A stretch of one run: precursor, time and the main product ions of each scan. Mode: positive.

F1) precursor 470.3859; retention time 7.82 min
peak_mz & I(rel) \\
59.060 & 0.02 \\
88.112 & 0.15 \\
88.120 & 0.06 \\
410.279 & 0.19 \\
470.382 & 1.00 \\

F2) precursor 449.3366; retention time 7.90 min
peak_mz & I(rel) \\
59.062 & 0.29 \\
449.338 & 1.00 \\

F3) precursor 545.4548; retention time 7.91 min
peak_mz & I(rel) \\
247.170 & 0.23 \\
359.175 & 0.68 \\
545.447 & 1.00 \\

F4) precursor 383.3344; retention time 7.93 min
peak_mz & I(rel) \\
88.115 & 0.05 \\
89.117 & 0.01 \\
98.975 & 0.02 \\
218.950 & 0.02 \\
223.093 & 0.03 \\
256.970 & 0.02 \\
257.002 & 0.02 \\
271.148 & 0.03 \\
322.991 & 0.10 \\
323.234 & 0.03 \\
339.008 & 0.13 \\
383.331 & 1.00 \\

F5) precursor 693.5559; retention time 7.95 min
peak_mz & I(rel) \\
132.133 & 0.02 \\
357.977 & 0.02 \\
579.529 & 0.22 \\
612.286 & 0.02 \\
633.278 & 0.06 \\
693.566 & 1.00 \\

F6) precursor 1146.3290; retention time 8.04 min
peak_mz & I(rel) \\
221.083 & 0.01 \\
266.995 & 0.01 \\
281.051 & 0.04 \\
297.081 & 0.01 \\
341.018 & 0.05 \\
355.069 & 0.14 \\
371.101 & 0.15 \\
415.040 & 0.01 \\
429.085 & 0.12 \\
445.116 & 0.08 \\
503.103 & 0.05 \\
519.132 & 0.02 \\
577.125 & 0.01 \\
593.161 & 0.01 \\
651.149 & 0.01 \\
1095.261 & 0.02 \\
1111.286 & 0.13 \\
1146.323 & 1.00 \\

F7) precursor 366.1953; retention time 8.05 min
peak_mz & I(rel) \\
88.114 & 0.23 \\
279.094 & 1.00 \\
286.899 & 0.06 \\

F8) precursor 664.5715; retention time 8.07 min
peak_mz & I(rel) \\
439.202 & 0.27 \\
440.204 & 0.15 \\
440.222 & 0.11 \\
495.265 & 0.43 \\
496.273 & 0.84 \\
551.314 & 0.10 \\
551.337 & 0.07 \\
552.327 & 0.70 \\
552.347 & 0.42 \\
577.422 & 0.05 \\
607.384 & 0.25 \\
608.394 & 1.00 \\
629.534 & 0.52 \\
629.555 & 0.24 \\
647.441 & 0.21 \\
647.537 & 0.10 \\
664.570 & 0.85 \\

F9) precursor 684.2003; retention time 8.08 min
peak_mz & I(rel) \\
73.048 & 0.01 \\
147.065 & 0.01 \\
207.030 & 0.02 \\
221.083 & 0.04 \\
266.998 & 0.02 \\
281.052 & 0.02 \\
324.986 & 0.01 \\
341.017 & 0.14 \\
355.070 & 0.09 \\
371.097 & 0.01 \\
400.985 & 0.02 \\
429.090 & 0.17 \\
651.146 & 0.01 \\
667.171 & 0.01 \\
684.204 & 1.00 \\

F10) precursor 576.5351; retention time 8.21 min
peak_mz & I(rel) \\
89.059 & 0.04 \\
102.126 & 0.05 \\
133.082 & 0.04 \\
147.078 & 0.03 \\
159.114 & 0.04 \\
163.119 & 0.04 \\
165.095 & 0.07 \\
177.111 & 0.04 \\
193.123 & 0.02 \\
221.141 & 0.05 \\
255.157 & 0.02 \\
277.219 & 0.03 \\
447.233 & 0.03 \\
447.251 & 0.03 \\
447.285 & 0.05 \\
559.395 & 0.39 \\
576.532 & 1.00 \\

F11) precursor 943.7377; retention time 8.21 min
peak_mz & I(rel) \\
413.269 & 1.00 \\
553.453 & 0.29 \\
553.479 & 0.17 \\
943.726 & 0.09 \\

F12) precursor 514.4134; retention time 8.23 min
peak_mz & I(rel) \\
88.111 & 0.33 \\
497.322 & 0.09 \\
514.408 & 1.00 \\

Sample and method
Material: lipid standards
Method: QTOF positive mode
Run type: standard
Study: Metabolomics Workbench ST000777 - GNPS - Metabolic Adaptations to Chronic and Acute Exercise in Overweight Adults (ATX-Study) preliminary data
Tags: Metabolomics Workbench, ST000777, MS analysis
